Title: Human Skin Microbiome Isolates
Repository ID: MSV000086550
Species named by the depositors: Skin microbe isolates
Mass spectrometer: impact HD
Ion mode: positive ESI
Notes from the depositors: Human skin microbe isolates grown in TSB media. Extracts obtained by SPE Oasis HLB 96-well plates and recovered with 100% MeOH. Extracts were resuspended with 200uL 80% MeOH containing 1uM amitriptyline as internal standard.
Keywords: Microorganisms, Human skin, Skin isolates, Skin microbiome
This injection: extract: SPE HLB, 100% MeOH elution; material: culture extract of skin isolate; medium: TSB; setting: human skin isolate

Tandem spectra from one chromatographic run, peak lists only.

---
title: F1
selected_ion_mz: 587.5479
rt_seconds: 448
mzs: [587.5479, 558.0157, 437.1864, 438.1871, 475.9919]
intensities: [100, 11, 4, 3, 2]

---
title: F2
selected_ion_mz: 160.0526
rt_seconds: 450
mzs: [130.0382, 160.0519, 143.0488, 115.0255, 117.0285, 132.0552, 131.0398, 116.0281, 142.0403]
intensities: [100, 38, 25, 23, 17, 17, 7, 6, 5]

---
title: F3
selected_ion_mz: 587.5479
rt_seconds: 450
mzs: [587.5486, 558.0099, 437.1888, 184.8672, 585.4344, 545.3770, 475.9910]
intensities: [100, 5, 4, 3, 3, 2, 2]

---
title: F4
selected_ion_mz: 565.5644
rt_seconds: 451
mzs: [282.2664, 310.2997, 311.3025, 281.2823, 327.3285, 309.3189, 299.2936, 283.2685, 284.2805, 90.9458, 300.2925, 312.3088, 328.3286, 335.2041, 233.1102, 565.5679, 190.8810, 226.9380]
intensities: [100, 84, 28, 22, 22, 18, 16, 13, 11, 8, 8, 7, 7, 6, 6, 6, 6, 5]

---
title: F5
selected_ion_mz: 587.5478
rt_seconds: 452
mzs: [587.5474, 558.0129, 80.9134, 82.9115, 437.1875]
intensities: [100, 11, 3, 3, 3]

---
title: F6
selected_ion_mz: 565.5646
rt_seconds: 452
mzs: [310.2988, 282.2667, 309.3201, 327.3266, 311.3013, 299.2976, 281.2844, 283.2731, 190.8823, 312.3104, 284.2793, 563.4365, 562.3968, 90.9460, 231.0472, 328.3333, 226.9300]
intensities: [100, 83, 24, 19, 14, 13, 11, 11, 10, 9, 8, 6, 6, 6, 6, 5, 5]

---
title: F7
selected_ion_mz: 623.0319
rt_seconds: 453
mzs: [623.0316, 540.0037, 477.9850, 558.0147, 475.9893, 393.9638, 455.9820, 415.9663, 413.9713, 541.0062, 331.9435, 351.9513, 289.9308, 457.9797, 353.9460, 291.9277]
intensities: [100, 98, 36, 33, 20, 19, 18, 12, 11, 10, 9, 8, 6, 6, 4, 4]

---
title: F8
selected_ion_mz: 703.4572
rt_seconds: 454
mzs: [703.4551, 194.9836, 700.4697, 299.0483, 284.8020]
intensities: [100, 14, 4, 4, 4]

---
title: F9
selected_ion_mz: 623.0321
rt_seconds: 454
mzs: [540.0035, 623.0317, 477.9846, 558.0156, 475.9882, 393.9622, 455.9824, 413.9703, 415.9649, 331.9435, 541.0079, 351.9498, 289.9325, 457.9766, 269.9217, 290.9141, 353.9447, 395.9581]
intensities: [100, 88, 37, 35, 23, 21, 20, 17, 14, 13, 12, 9, 8, 7, 6, 5, 5, 5]

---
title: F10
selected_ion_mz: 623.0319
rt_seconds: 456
mzs: [540.0038, 623.0327, 477.9856, 558.0153, 475.9895, 455.9824, 393.9635, 415.9665, 413.9718, 331.9440, 541.0063, 351.9491, 289.9300, 457.9792, 290.9150, 395.9580, 287.9347, 353.9458]
intensities: [100, 89, 38, 36, 23, 22, 21, 15, 14, 14, 11, 9, 9, 7, 5, 5, 4, 4]

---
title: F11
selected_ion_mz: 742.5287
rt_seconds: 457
mzs: [283.2502, 742.5264, 311.2839, 340.3102, 194.9838, 255.2168, 284.2521, 312.2815, 380.3065, 368.3412, 341.3163, 256.2212, 551.5026, 619.5490, 342.3191, 190.8802, 313.2780, 363.1630]
intensities: [100, 53, 41, 40, 39, 23, 23, 16, 12, 11, 9, 7, 6, 4, 4, 4, 3, 3]

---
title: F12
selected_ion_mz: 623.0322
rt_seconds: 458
mzs: [540.0031, 623.0317, 477.9854, 558.0142, 393.9634, 475.9901, 455.9832, 413.9706, 415.9658, 331.9444, 351.9504, 541.0047, 457.9802, 289.9288, 287.9339, 333.9420, 290.9133, 478.9835]
intensities: [100, 85, 40, 33, 24, 23, 21, 15, 15, 13, 11, 10, 7, 6, 5, 5, 5, 5]

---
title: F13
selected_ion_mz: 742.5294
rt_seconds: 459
mzs: [283.2506, 742.5291, 194.9832, 340.3108, 255.2176, 311.2809, 284.2530, 312.2802, 368.3423, 341.3143, 309.2705, 618.5482, 551.4969, 313.2880, 740.0981, 256.2176, 251.1166, 380.3033]
intensities: [100, 58, 56, 40, 28, 19, 15, 14, 13, 11, 9, 9, 6, 5, 5, 5, 5, 5]

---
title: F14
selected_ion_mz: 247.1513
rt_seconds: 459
mzs: [124.0597, 148.0629, 107.0309, 165.0897, 120.0539, 125.0626, 149.0643, 189.0963, 154.0508, 98.0296, 172.0888]
intensities: [100, 27, 12, 7, 7, 4, 4, 4, 3, 3, 2]

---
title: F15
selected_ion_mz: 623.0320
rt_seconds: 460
mzs: [540.0034, 623.0317, 477.9850, 558.0149, 393.9630, 475.9911, 455.9827, 413.9708, 331.9427, 415.9664, 351.9496, 541.0078, 289.9300, 457.9805, 478.9839, 290.9156, 269.9218, 353.9496]
intensities: [100, 96, 40, 36, 22, 20, 18, 15, 15, 14, 9, 9, 8, 6, 5, 5, 5, 4]

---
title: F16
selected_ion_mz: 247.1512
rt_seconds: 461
mzs: [124.0600, 148.0625, 107.0308, 120.0532, 125.0623, 83.0269, 165.0930, 149.0605, 98.0297, 154.0526]
intensities: [100, 21, 11, 10, 6, 3, 3, 3, 2, 2]

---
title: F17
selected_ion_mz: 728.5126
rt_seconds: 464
mzs: [648.5555, 649.5569, 370.3250, 650.5581, 194.9845, 342.2932, 283.2495, 685.4324, 398.3585, 686.4370, 198.9552, 728.5026, 311.2792, 196.9795, 226.9346]
intensities: [100, 45, 14, 8, 8, 7, 7, 6, 5, 3, 3, 3, 3, 3, 3]

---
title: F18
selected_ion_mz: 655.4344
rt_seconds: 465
mzs: [655.4327, 460.2897, 461.2929, 445.2683, 283.2500, 297.2718, 462.2960, 446.2710, 417.2347, 311.2818, 443.2890, 478.3036, 216.9085, 284.2553]
intensities: [100, 94, 35, 28, 6, 6, 6, 5, 4, 4, 3, 3, 2, 2]

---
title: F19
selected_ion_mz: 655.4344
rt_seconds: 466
mzs: [655.4334, 460.2907, 461.2960, 445.2654, 446.2699, 283.2515, 462.3024, 297.2663, 443.2842, 311.2837, 255.1185, 269.2325, 216.9059, 447.2706, 370.3349, 444.2900, 478.3019]
intensities: [100, 94, 35, 31, 14, 7, 5, 4, 4, 4, 4, 3, 2, 2, 2, 2, 2]

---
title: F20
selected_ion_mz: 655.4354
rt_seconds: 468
mzs: [460.2908, 655.4352, 445.2669, 461.2945, 446.2717, 283.2526, 462.3006, 297.2674, 311.2840, 417.2412, 360.1804, 478.2990, 255.1177, 107.9376, 216.9050]
intensities: [100, 98, 35, 30, 11, 6, 6, 6, 5, 4, 3, 3, 2, 2, 2]

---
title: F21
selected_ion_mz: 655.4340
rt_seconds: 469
mzs: [655.4339, 460.2907, 445.2657, 461.2958, 283.2505, 269.2338, 311.2839, 446.2756, 297.2680, 653.3729, 196.9744, 90.9451, 417.2331]
intensities: [100, 91, 33, 25, 14, 11, 11, 10, 7, 7, 4, 4, 4]

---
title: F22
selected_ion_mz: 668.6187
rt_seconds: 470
mzs: [283.2503, 311.2850, 668.6174, 284.2556, 312.2854, 309.2690, 158.9418, 437.1841, 226.9339, 321.1201, 551.5018, 629.3679]
intensities: [100, 81, 23, 17, 12, 9, 8, 6, 5, 4, 4, 4]

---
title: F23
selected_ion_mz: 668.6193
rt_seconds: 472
mzs: [311.2840, 283.2503, 668.6227, 284.2550, 312.2887, 309.2615, 196.9742, 285.2562, 349.1443, 437.1890, 80.9137, 123.0154]
intensities: [100, 95, 19, 14, 12, 10, 6, 6, 5, 5, 5, 4]

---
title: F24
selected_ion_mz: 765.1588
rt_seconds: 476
mzs: [765.1593, 356.0623, 226.9326, 357.0567, 223.0445, 225.0392, 355.0594, 299.0490, 283.2491, 73.0113, 373.0998, 171.0418, 198.9583, 80.9129]
intensities: [100, 14, 12, 11, 10, 9, 9, 8, 8, 7, 7, 7, 6, 5]

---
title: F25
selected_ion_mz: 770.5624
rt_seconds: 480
mzs: [311.2831, 283.2507, 770.5590, 368.3453, 340.3114, 312.2885, 284.2561, 380.3077, 768.1578, 646.5772, 767.4805, 767.1590, 341.3124, 226.9372, 313.2897, 369.3462, 647.5832, 198.9552]
intensities: [100, 95, 88, 46, 41, 26, 21, 18, 16, 15, 14, 12, 9, 8, 8, 8, 7, 6]

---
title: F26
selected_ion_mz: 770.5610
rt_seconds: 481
mzs: [311.2833, 283.2503, 770.5614, 368.3447, 340.3103, 312.2907, 284.2552, 341.3128, 369.3462, 768.1572, 380.3064, 646.5829, 226.9379, 767.4873, 647.5798, 408.3399, 768.4967, 285.2563]
intensities: [100, 84, 76, 33, 28, 19, 13, 11, 10, 9, 8, 7, 6, 5, 5, 4, 4, 4]

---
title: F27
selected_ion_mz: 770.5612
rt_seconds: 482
mzs: [311.2830, 283.2513, 770.5590, 340.3103, 368.3459, 312.2875, 284.2539, 767.4890, 646.5745, 369.3480, 341.3120, 226.9324, 380.3091, 158.9400, 768.4933, 216.9035, 408.3353, 198.9566]
intensities: [100, 62, 51, 30, 25, 16, 12, 9, 7, 7, 7, 7, 5, 5, 4, 4, 4, 3]

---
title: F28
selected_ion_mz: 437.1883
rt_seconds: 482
mzs: [437.1887, 90.9452, 435.2141, 184.8706, 303.1083, 267.0982]
intensities: [100, 11, 10, 6, 6, 5]

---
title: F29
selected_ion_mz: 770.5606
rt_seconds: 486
mzs: [283.2504, 311.2831, 770.5630, 368.3414, 340.3109, 284.2533, 767.4757, 312.2863, 341.3182, 380.2989, 408.3408, 437.1864, 647.5760, 646.5763, 369.3449, 226.9340, 158.9415, 768.4874]
intensities: [100, 97, 74, 48, 29, 24, 15, 15, 14, 13, 13, 9, 9, 9, 8, 6, 5, 5]

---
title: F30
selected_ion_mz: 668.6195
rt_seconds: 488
mzs: [311.2823, 283.2492, 668.6179, 284.2522, 312.2847, 226.9336, 158.9397, 309.2653, 196.9732, 216.9076, 665.7313]
intensities: [100, 80, 31, 23, 19, 16, 8, 6, 5, 4, 4]
